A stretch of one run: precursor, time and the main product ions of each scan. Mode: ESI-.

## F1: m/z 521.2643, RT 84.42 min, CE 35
m/z;rel_int
504.4106;12
503.4871;12
476.3502;19
454.4358;67
453.5399;17
434.3331;1000
433.3770;405
240.8204;11
154.0273;10
152.9005;88

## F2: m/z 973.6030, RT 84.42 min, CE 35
m/z;rel_int
944.0100;63
936.9826;23
929.5289;13
913.5060;36
911.1603;80
880.9525;25
853.2324;29
847.2007;11
835.2354;31
697.5569;41
627.9337;21
563.4107;11
453.3395;1000
377.0167;25
341.0651;11

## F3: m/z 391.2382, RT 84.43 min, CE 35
m/z;rel_int
375.4276;65
374.4367;150
373.3394;669
372.4043;108
371.1411;39
359.2904;14
353.3961;21
347.2850;243
345.2609;1000
333.3049;19
329.3882;227
313.1990;24
307.3149;36
303.3472;161
301.2791;11
288.8849;73
285.1955;49
263.1694;20
255.1872;67
243.2025;35
239.1088;18
231.0276;17
223.0627;10
219.0066;28
190.9187;39
176.9153;15
166.1535;28
165.0880;18
151.0504;32
134.9182;23

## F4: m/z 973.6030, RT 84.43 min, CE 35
m/z;rel_int
959.7027;133
957.3687;13
956.6479;53
913.9527;38
912.1553;109
905.6074;56
897.5057;40
877.5296;46
861.9509;22
850.5222;25
836.5063;378
696.0143;20
664.3065;28
644.2552;19
625.4661;14
611.1111;26
577.6603;15
504.2646;102
487.0409;119
454.4345;323
453.4553;1000

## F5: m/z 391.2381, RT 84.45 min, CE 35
m/z;rel_int
374.2420;36
373.3238;453
372.3184;31
355.0917;15
348.0628;13
347.3550;218
345.2416;1000
343.2868;46
337.4044;20
332.9222;12
329.3228;124
323.0576;10
311.3714;12
300.9384;14
289.2606;24
287.1262;30
285.1768;24
273.1688;21
259.0611;16
217.1625;25
177.1035;19
151.1564;46

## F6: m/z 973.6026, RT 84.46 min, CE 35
m/z;rel_int
958.4778;18
955.8430;43
954.3252;12
937.1432;12
930.6985;17
929.6394;27
927.5728;12
913.1613;27
853.1829;15
848.9844;20
811.6884;27
799.6386;26
775.4658;17
715.2335;21
697.6049;17
661.3767;16
631.7316;12
475.4560;12
454.7643;19
453.4042;1000
398.3814;15

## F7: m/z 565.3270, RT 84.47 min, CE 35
m/z;rel_int
549.3128;11
521.2585;37
507.4760;1000
506.5536;276
309.1699;16

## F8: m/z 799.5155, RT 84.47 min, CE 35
m/z;rel_int
781.2500;130
769.7390;553
763.6915;181
762.9691;106
752.5643;427
751.6827;163
745.6896;339
739.4097;510
738.4880;391
726.6580;166
711.7903;91
697.7089;229
679.0901;131
665.1753;402
661.3046;500
636.5087;147
635.4531;1000
633.5587;271
613.4280;122
608.9761;681
605.2568;128
542.2422;108
528.6616;283
507.3642;136
487.2231;331
481.5846;622
469.1431;113
465.2426;171
367.8686;685
367.2585;130
366.2982;677
353.3597;124
344.1827;337
337.0968;380
325.2242;192
285.1050;407

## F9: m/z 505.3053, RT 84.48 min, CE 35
m/z;rel_int
461.3289;12
459.5302;24
279.3505;1000
243.1696;19
225.0403;21

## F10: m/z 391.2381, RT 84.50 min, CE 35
m/z;rel_int
375.3431;45
374.3274;132
373.2717;314
372.0764;214
370.8123;24
359.3392;38
357.2099;11
347.8365;18
347.1831;447
345.2470;1000
337.0635;13
332.1571;21
329.3347;138
327.2832;147
319.3448;67
317.2134;11
303.3448;147
300.9681;39
290.2859;12
288.9497;41
273.2503;58
244.7500;16
243.2418;20
219.2159;15
203.0088;30
197.2200;16
183.0664;37
174.9882;12
153.8390;16
151.0052;33
135.0462;11

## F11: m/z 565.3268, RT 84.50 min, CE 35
m/z;rel_int
549.2266;10
523.2984;15
521.5903;20
507.3908;1000
506.4201;479
505.4559;150
309.1214;16

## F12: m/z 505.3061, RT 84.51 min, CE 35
m/z;rel_int
461.3752;12
459.5342;12
279.2510;1000
243.0227;14
225.0808;26

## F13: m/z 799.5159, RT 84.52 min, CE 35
m/z;rel_int
781.1476;296
772.6690;115
763.1341;78
756.2948;84
755.2203;135
753.8087;517
737.2909;267
709.2817;314
697.6209;216
680.2683;283
679.3646;416
662.4161;121
636.5356;188
635.3056;1000
587.4166;163
543.1692;125
520.5303;98
508.1024;374
488.3069;380
487.2266;770
473.0478;248
470.2878;291
454.9785;394
450.1586;116
445.0883;174
427.4564;192
424.4196;108
409.2087;197
382.2252;187
380.9579;107
361.0827;60

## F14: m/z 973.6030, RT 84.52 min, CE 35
m/z;rel_int
959.4288;41
957.0394;16
956.4055;15
938.6807;20
913.8687;29
913.0282;24
886.4114;58
876.6418;21
854.1592;121
836.5188;16
812.3210;28
800.3538;16
799.3129;22
722.7075;20
702.4991;41
680.7878;16
632.4500;17
617.3848;12
602.7991;16
536.4688;28
467.3882;48
455.3683;17
454.0009;112
453.3526;1000

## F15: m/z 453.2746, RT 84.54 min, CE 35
m/z;rel_int
407.4405;50
255.2476;1000
215.1237;14
197.0512;20

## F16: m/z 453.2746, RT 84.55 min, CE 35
m/z;rel_int
256.2363;217
255.3047;1000
215.1214;15
197.1035;22

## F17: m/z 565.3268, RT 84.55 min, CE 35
m/z;rel_int
507.3771;1000
506.3357;292
505.4049;115

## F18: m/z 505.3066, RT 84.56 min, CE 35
m/z;rel_int
279.2678;1000
243.0980;12
225.0906;27

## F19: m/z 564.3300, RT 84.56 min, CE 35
m/z;rel_int
560.2238;34
547.4901;214
546.4863;217
505.5934;158
504.3649;862
503.3526;87
468.8605;301
455.9573;161
433.1959;155
432.4136;313
431.3027;300
341.0831;58
313.1266;90
271.1622;85
270.2337;1000
269.1494;973

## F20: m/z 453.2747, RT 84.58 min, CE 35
m/z;rel_int
407.3712;73
255.2537;1000
215.0789;16
197.0237;20

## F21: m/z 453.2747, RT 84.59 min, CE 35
m/z;rel_int
408.3934;16
256.2852;283
255.2871;1000
215.0348;16
197.0412;27

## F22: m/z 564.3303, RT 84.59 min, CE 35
m/z;rel_int
557.2642;20
546.9233;29
545.5342;14
521.2560;47
510.4080;39
507.4128;27
504.9843;52
504.3683;443
469.1177;20
454.0390;33
441.7296;31
431.9706;244
377.0475;65
325.8420;57
270.3382;1000
269.1348;292
256.1746;23
235.8632;46

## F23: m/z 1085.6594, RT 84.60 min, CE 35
m/z;rel_int
1067.3772;521
1065.7037;393
1054.6599;350
962.1772;139
947.2277;239
833.5686;429
800.3711;1000
782.5977;113
673.5497;621
663.5431;471
622.2057;139
585.2113;112

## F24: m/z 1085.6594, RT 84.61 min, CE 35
m/z;rel_int
986.5576;559
974.1553;277
957.5922;123
948.0250;413
834.8052;61
833.9194;389
833.2107;1000
828.5527;230
790.2584;448
756.3529;174
518.0471;173

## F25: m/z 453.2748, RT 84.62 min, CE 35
m/z;rel_int
407.3473;120
255.2603;1000
215.0916;12
196.9765;19

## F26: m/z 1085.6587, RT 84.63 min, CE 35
m/z;rel_int
1065.6650;542
1041.6460;364
981.6211;535
965.3002;924
818.2504;312
793.5596;575
461.1599;1000

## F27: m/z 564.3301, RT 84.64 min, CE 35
m/z;rel_int
547.2018;180
533.4297;137
528.4150;120
521.4152;502
520.4270;239
504.3560;685
492.0027;149
445.1463;39
437.0564;297
432.3597;253
428.4671;83
422.1712;32
381.8024;32
312.8474;169
311.1074;112
270.1820;1000
269.1796;444
224.9674;72

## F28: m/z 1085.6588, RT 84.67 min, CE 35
m/z;rel_int
1072.0308;484
1067.4768;204
1041.1265;1000
981.5613;162
947.7050;894
903.6798;651
833.5687;318
725.5291;262
565.2949;630
518.9254;395

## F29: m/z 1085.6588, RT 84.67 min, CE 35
m/z;rel_int
1008.5192;117
969.6545;251
958.4919;71
949.4573;54
893.8816;105
834.7556;136
833.4622;98
824.8342;337
791.3635;235
776.3452;1000
737.3254;79
735.3193;79

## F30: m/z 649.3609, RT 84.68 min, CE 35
m/z;rel_int
605.3025;152
603.0745;36
589.2620;40
565.3340;163
562.0889;11
506.3921;56
505.3583;1000
441.4017;11
415.2853;12
330.1315;13

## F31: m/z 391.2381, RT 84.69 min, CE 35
m/z;rel_int
378.0030;46
374.3397;248
373.3300;263
370.1719;89
356.7194;19
347.3393;46
346.3607;1000
345.6569;285
338.1729;34
331.8544;46
321.0358;60
307.0900;53
306.3768;72
304.1747;71
290.1166;23
288.8877;119
264.1402;119
255.2417;101
250.0012;59
243.0637;340
239.7531;75
217.1660;98
194.1571;63

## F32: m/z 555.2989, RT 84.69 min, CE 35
m/z;rel_int
541.3219;10
540.5510;20
537.4681;96
519.6591;18
517.3819;25
511.4296;31
509.4217;13
505.4784;1000
473.5673;38
397.2200;21
293.7176;17
187.1779;19

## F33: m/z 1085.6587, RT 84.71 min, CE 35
m/z;rel_int
973.8628;366
948.3733;930
834.6534;255
833.4502;1000
804.3624;328

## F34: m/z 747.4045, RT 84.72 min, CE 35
m/z;rel_int
703.9819;499
701.7880;544
688.5095;203
687.5746;498
685.1229;477
682.4095;264
667.4850;142
659.4036;428
649.2772;314
641.7224;576
609.1055;412
585.7256;503
557.3305;312
541.5484;894
509.3909;174
505.3775;1000
475.2577;578
443.5190;272
380.2207;383
279.2245;224
256.2544;283
255.2657;393
254.1674;395

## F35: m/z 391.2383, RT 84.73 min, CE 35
m/z;rel_int
376.2235;67
375.2257;91
374.4413;429
373.4306;57
365.1589;187
364.2398;70
362.2700;84
359.8496;128
356.2120;104
349.7324;20
347.2420;94
346.2779;1000
343.0840;86
336.4176;36
330.1822;29
328.3597;342
312.7866;48
308.0478;37
302.2986;93
289.0385;47
248.2881;54
243.1621;139
217.2673;40
214.1617;18
193.1174;17
168.1394;30

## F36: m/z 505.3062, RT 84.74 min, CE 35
m/z;rel_int
280.3029;458
279.2857;1000
243.1254;21
225.0664;31

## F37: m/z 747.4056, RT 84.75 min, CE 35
m/z;rel_int
733.1003;204
729.4781;313
715.4424;456
702.9578;897
700.7692;512
685.5690;365
665.6343;181
619.6085;867
609.3543;310
608.2963;486
605.5390;747
601.5042;185
595.9762;473
559.2936;322
517.7796;215
509.5159;758
505.3018;725
466.7120;713
417.2812;1000
373.3929;207
281.0518;583

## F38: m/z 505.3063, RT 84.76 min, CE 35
m/z;rel_int
280.3293;553
279.2837;1000
243.1828;21
225.1233;35

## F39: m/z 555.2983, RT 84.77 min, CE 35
m/z;rel_int
537.5146;48
516.3926;102
509.8769;63
505.5114;1000
481.9470;18
467.2034;36
458.2448;78
383.4161;77
365.4011;183
355.3110;47
341.3287;30
312.8666;125
311.2817;28
300.0992;52
279.1712;81
269.2379;78
220.7804;29

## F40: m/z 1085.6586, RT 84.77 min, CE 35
m/z;rel_int
1015.7495;593
965.2128;134
959.8757;1000
958.3138;216
933.1890;122
784.8832;563
746.4620;606
587.3439;193
497.5318;601

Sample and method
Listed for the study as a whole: Petroselinum crispum, blank sample
Instrument: LTQ-FT (Thermo Fisher Scientific)
Run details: treatment: cultivation shelf grown, 15N labeled; organism: Petroselinum crispum; cultivar: Paramount; tissue: root
Data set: LC-MS analysis of parsley
